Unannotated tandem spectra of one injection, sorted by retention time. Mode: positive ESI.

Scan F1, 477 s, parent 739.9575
89.060 26
133.085 56
177.111 28
283.260 34
284.265 11
307.262 74
308.267 16
309.276 100
310.281 26
393.209 10
481.263 18
525.286 10
738.098 20
738.433 26

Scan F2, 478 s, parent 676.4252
87.045 7
89.061 21
133.085 29
177.112 14
283.261 24
307.261 15
309.278 100
310.281 24
393.207 6
437.235 10
481.254 13
525.284 14
569.313 16
613.338 8

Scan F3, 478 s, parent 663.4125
89.061 16
133.085 31
177.110 11
283.262 47
284.266 9
307.259 6
309.277 100
310.281 23
393.206 6
437.232 12
481.256 17
525.285 19
569.312 18
613.337 15

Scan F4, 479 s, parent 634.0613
89.060 17
133.084 44
177.110 17
283.262 55
284.267 10
309.277 100
310.282 17
393.202 8
437.233 17
481.259 21
482.266 8
525.287 20
569.317 18
613.334 14

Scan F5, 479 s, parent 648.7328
89.060 20
133.086 37
177.112 15
184.073 20
283.261 45
309.277 100
310.281 22
349.179 7
393.204 9
437.235 15
481.262 18
525.283 21
569.310 18
613.341 9

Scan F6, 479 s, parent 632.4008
89.060 18
133.086 37
177.111 15
283.262 39
284.263 7
309.277 100
310.281 20
349.181 7
393.206 7
437.232 8
481.260 15
525.286 15
569.311 13
613.331 7

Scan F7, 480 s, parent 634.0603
89.060 21
133.086 41
177.114 13
283.261 47
284.267 11
305.154 6
309.277 100
310.281 25
393.207 11
437.234 14
481.259 23
525.285 22
569.309 15
613.335 8

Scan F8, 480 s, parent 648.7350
89.060 18
133.085 38
177.112 13
184.073 52
283.261 41
284.266 9
309.276 100
310.280 25
393.207 10
437.236 12
481.258 21
525.286 20
569.311 14
613.338 10

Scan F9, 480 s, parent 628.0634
87.045 5
89.060 19
111.044 4
133.086 28
177.111 12
265.249 5
283.261 16
309.277 100
310.280 23
393.207 4
437.234 4
481.260 8
525.288 8
569.308 6

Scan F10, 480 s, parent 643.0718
89.059 12
133.085 27
177.111 12
265.252 5
283.261 23
284.263 6
309.277 100
310.281 25
437.234 6
481.261 10
525.285 9
569.310 6
613.337 4
641.370 4

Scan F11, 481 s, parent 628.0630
87.045 6
89.060 18
133.086 28
135.116 5
155.069 4
177.110 10
265.253 5
283.262 13
309.277 100
310.279 21
437.233 4
481.261 6
525.285 5
569.311 4

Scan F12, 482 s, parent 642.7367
87.044 4
89.060 20
121.100 4
133.085 30
137.058 4
177.112 12
265.248 5
283.261 15
309.277 100
310.280 25
437.232 4
481.256 7
525.284 6
569.308 5

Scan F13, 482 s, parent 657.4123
89.060 17
95.085 3
133.085 28
177.111 11
265.250 4
283.261 9
309.276 100
310.281 23
393.209 3
437.233 4
481.259 7
525.288 6
569.312 5
613.335 3

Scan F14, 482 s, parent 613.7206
89.060 13
121.100 3
131.070 4
133.085 25
135.116 4
177.111 9
265.252 5
283.260 10
309.276 100
310.280 19
311.281 3
481.258 5
525.287 5
569.305 4

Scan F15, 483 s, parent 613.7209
87.045 5
89.060 20
109.100 4
133.085 39
135.115 4
137.060 4
155.069 4
177.111 13
283.262 10
309.276 100
310.280 22
481.255 6
525.280 7
569.311 5

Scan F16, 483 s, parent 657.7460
87.044 4
89.060 18
133.085 36
177.111 17
221.138 4
265.252 4
283.264 5
309.277 100
310.280 22
437.233 3
459.280 7
481.256 3
525.285 7
569.312 4

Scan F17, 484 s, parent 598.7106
87.044 6
89.060 20
113.060 4
133.085 36
135.115 4
137.060 4
155.069 4
177.110 8
265.248 4
283.260 12
309.277 100
310.281 26
481.258 4
525.286 6

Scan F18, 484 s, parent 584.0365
87.044 6
89.060 16
111.045 4
113.060 4
121.099 4
133.086 35
135.116 4
137.060 4
177.112 10
265.252 6
283.262 9
309.277 100
310.281 23
525.286 4

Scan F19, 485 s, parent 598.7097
89.059 20
121.100 4
133.085 33
149.131 4
155.069 3
177.111 12
247.239 4
265.249 6
283.259 8
309.276 100
310.281 22
481.258 6
525.284 4
569.310 4

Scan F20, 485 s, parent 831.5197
89.060 10
133.085 24
177.110 12
283.260 10
309.276 100
310.280 22
331.172 3
437.231 4
481.260 6
525.285 5
569.308 5
828.485 5
828.993 4
829.489 4

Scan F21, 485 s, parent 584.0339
87.044 5
89.060 21
109.101 4
121.102 4
133.085 32
134.087 4
135.115 6
177.110 11
247.238 4
265.251 5
283.260 6
309.276 100
310.279 20
481.257 6

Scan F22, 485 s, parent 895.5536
89.060 9
133.085 26
177.111 12
221.137 3
309.276 100
310.279 22
311.284 3
331.170 3
375.197 3
437.231 3
481.258 4
525.283 4
569.309 5
895.543 3

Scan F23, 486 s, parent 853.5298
89.060 9
133.085 26
177.110 11
265.249 3
283.261 5
309.276 100
310.279 25
311.283 3
437.231 4
481.258 5
525.286 5
569.310 4
850.498 4
851.000 5

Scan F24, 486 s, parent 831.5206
89.060 9
133.085 25
177.111 10
283.259 5
287.146 3
309.276 100
310.280 22
311.283 3
331.171 3
437.233 3
481.258 4
525.284 5
828.484 5
828.990 5

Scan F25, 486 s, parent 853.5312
89.060 8
133.085 23
177.111 11
283.261 3
309.276 100
310.280 22
331.174 3
375.199 3
437.232 4
481.259 4
525.284 5
569.312 3
850.499 4
851.004 5

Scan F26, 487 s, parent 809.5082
89.060 9
133.085 22
177.111 9
265.249 3
283.261 5
309.276 100
310.280 22
311.284 3
331.173 3
437.231 3
481.257 5
525.284 4
806.472 4
806.976 5

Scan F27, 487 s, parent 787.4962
89.060 9
133.085 21
177.111 10
265.250 3
283.261 6
309.276 100
310.280 22
311.283 3
331.174 4
481.257 4
525.284 4
784.459 6
784.965 5
785.463 3

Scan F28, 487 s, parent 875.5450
89.060 8
133.085 21
177.110 9
309.277 100
310.280 23
311.285 3
393.208 3
437.234 3
481.259 4
525.284 4
569.311 4
872.514 4
873.018 5
873.524 3

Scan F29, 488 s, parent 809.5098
89.060 9
133.085 21
177.111 9
265.251 3
283.261 3
287.149 3
309.277 100
310.280 23
311.283 3
331.172 3
481.258 4
525.287 3
806.474 4
806.979 4

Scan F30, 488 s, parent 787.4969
89.060 9
133.085 19
177.111 8
265.251 3
283.262 3
287.147 3
309.277 100
310.280 24
311.282 3
331.173 4
481.258 4
525.284 3
784.458 5
784.963 4

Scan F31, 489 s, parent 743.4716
89.060 8
133.085 20
155.070 3
177.111 7
243.119 3
265.252 3
283.261 4
287.146 3
309.277 100
310.279 22
437.233 3
481.261 3
740.433 6
740.935 4

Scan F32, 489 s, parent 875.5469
89.060 8
133.085 21
177.111 9
199.132 6
309.277 100
310.280 23
311.284 4
375.198 3
481.259 3
525.286 4
569.311 3
872.508 4
873.017 5
873.521 3

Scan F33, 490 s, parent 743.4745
89.061 8
133.086 17
155.071 3
177.111 8
265.252 3
283.262 3
287.147 4
309.278 100
310.281 23
311.285 3
331.173 4
375.200 3
740.436 5
740.933 5

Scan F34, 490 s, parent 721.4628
89.060 7
133.085 18
177.111 6
265.252 4
283.261 3
287.147 3
309.278 100
310.281 22
311.283 3
331.173 4
375.199 3
481.261 3
718.425 5
718.923 4

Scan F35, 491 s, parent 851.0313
89.060 7
133.086 19
177.112 9
265.251 3
287.148 2
309.278 100
310.281 21
311.285 3
331.173 3
375.200 2
419.226 2
437.235 2
481.262 2
525.287 3

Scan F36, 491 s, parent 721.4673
89.061 9
133.087 19
155.072 2
177.114 7
243.122 3
265.254 6
287.149 4
309.280 100
310.283 25
311.287 4
331.176 4
375.203 2
718.427 6
718.932 4

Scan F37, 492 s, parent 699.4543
89.061 7
133.087 14
137.059 2
177.113 6
199.133 3
243.123 2
265.254 4
287.150 4
309.280 100
310.285 23
331.177 4
375.203 2
696.415 6
696.918 4

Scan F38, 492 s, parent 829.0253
89.061 6
133.087 17
177.113 7
265.254 3
287.150 2
309.280 100
310.284 20
311.287 2
331.177 2
375.203 2
419.228 2
437.239 2
481.265 3
525.292 3

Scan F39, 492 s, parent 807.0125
89.061 7
133.087 18
155.071 2
177.113 7
243.124 2
265.254 3
287.149 3
309.280 100
310.284 21
311.287 3
331.176 2
375.204 2
437.238 2
481.263 2

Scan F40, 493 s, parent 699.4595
87.046 3
89.062 8
133.088 15
155.072 3
177.114 6
199.135 7
265.257 5
287.152 3
309.283 100
310.286 22
331.180 3
375.209 2
696.423 5
696.920 5

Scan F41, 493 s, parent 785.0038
89.061 6
133.088 16
137.061 2
177.114 7
243.125 2
265.256 3
287.152 3
309.283 100
310.286 21
311.290 3
331.180 2
375.205 2
419.232 2
481.268 2

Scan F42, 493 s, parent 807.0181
89.062 7
133.088 17
177.114 6
199.098 2
265.256 3
287.153 3
309.283 100
310.286 21
311.289 3
331.180 3
375.206 2
419.233 2
481.268 2
525.295 2

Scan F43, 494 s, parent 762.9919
89.062 6
133.088 16
155.072 2
177.114 7
243.125 2
265.255 4
287.152 3
309.283 100
310.286 22
311.288 2
331.179 2
375.207 2
419.235 2
437.242 2

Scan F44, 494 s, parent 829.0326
89.061 6
131.072 2
133.088 15
155.071 2
177.114 7
265.255 3
287.151 2
309.283 100
310.286 21
311.289 2
331.178 2
375.207 2
437.242 2
481.269 2

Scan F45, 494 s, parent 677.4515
89.062 8
133.089 13
137.062 3
177.116 5
199.101 3
243.128 3
265.256 5
287.153 4
309.285 100
310.288 24
311.293 3
674.416 6
674.912 4
675.415 3

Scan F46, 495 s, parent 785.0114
89.062 6
133.088 15
177.116 7
243.128 2
265.257 3
287.154 2
309.285 100
310.288 21
311.291 3
331.183 2
375.208 2
419.236 2
437.244 2
481.272 2

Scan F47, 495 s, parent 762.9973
89.063 6
133.089 16
155.072 2
177.116 6
243.126 2
265.258 4
287.155 3
309.285 100
310.288 20
311.291 3
331.182 2
375.210 2
437.246 2
481.274 2

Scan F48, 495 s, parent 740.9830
89.063 6
133.089 14
137.063 2
155.073 2
177.116 6
243.127 2
265.257 4
287.154 3
309.285 100
310.288 22
311.292 3
331.181 2
375.211 2
481.271 2

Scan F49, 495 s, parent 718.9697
89.062 6
133.088 14
135.119 2
155.074 2
177.115 5
243.127 2
247.247 2
265.258 5
287.154 3
309.285 100
310.288 20
311.291 3
331.181 3
375.210 2

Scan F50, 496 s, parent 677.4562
89.063 10
95.089 3
133.090 14
135.119 3
177.117 5
184.081 4
265.259 6
287.154 3
307.272 3
309.287 100
310.292 24
331.183 3
674.416 5
674.923 4

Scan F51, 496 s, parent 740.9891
89.063 6
133.090 15
155.074 2
177.116 6
243.129 2
265.260 3
287.156 3
309.287 100
310.291 23
311.294 2
331.183 2
393.218 2
437.248 2
481.277 2

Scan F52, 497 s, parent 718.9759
89.063 5
133.090 14
135.121 2
177.118 5
239.154 2
243.126 2
265.260 5
287.155 2
309.288 100
310.291 22
311.296 2
331.185 2
437.247 2
481.275 2

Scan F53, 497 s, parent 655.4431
89.063 8
133.090 14
135.121 4
177.118 4
247.249 3
265.260 6
287.154 3
307.272 7
309.287 100
310.291 23
311.291 3
375.214 3
652.405 7
652.908 5

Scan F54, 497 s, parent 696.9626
89.063 6
133.090 14
135.121 3
155.074 3
177.116 5
243.128 3
265.260 5
287.158 3
309.287 100
310.290 22
311.293 2
331.181 2
393.220 2
437.246 2

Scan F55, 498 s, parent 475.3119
147.123 2
251.054 89
252.055 11
253.062 1
269.064 3
307.118 100
308.122 17
309.127 2
325.135 2
363.183 89
364.187 17
381.192 1
419.248 10
420.250 2

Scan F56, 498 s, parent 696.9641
89.064 6
109.105 2
111.048 2
121.103 2
133.090 13
177.117 4
199.140 4
243.128 3
265.261 4
287.157 2
309.288 100
310.292 21
311.295 3
393.223 2

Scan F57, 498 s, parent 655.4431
89.062 6
133.090 10
177.117 8
243.129 5
265.262 6
287.157 3
309.288 100
310.291 26
331.183 4
393.224 3
623.388 3
652.401 5
652.904 4
653.402 3

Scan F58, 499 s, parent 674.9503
89.063 5
133.090 12
135.122 3
177.116 4
247.252 2
265.260 6
287.157 2
307.270 2
309.288 100
310.292 21
311.297 3
575.522 4
671.451 5
672.456 5

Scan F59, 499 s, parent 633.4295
87.048 5
89.063 10
121.103 4
133.090 20
135.121 4
177.116 4
265.259 4
307.271 18
309.289 100
310.292 21
311.293 5
601.878 4
630.394 7
630.894 4

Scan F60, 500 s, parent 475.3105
147.120 3
251.053 86
252.059 11
253.058 2
269.063 2
307.118 98
308.120 24
325.130 2
363.182 100
364.184 19
365.196 3
381.197 3
419.247 10
420.248 2

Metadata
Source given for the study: food metagenome
MS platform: maXis
Sample: setting: liquid; food category: beverage_nonalcoholic; material: beverage; method: C18 reverse phase UHPLC, ESI positive, Bruker maXis impact HD; extract: ethanol-water (9:1)
Dataset: GFOP - Food - Beverage - Data set 1
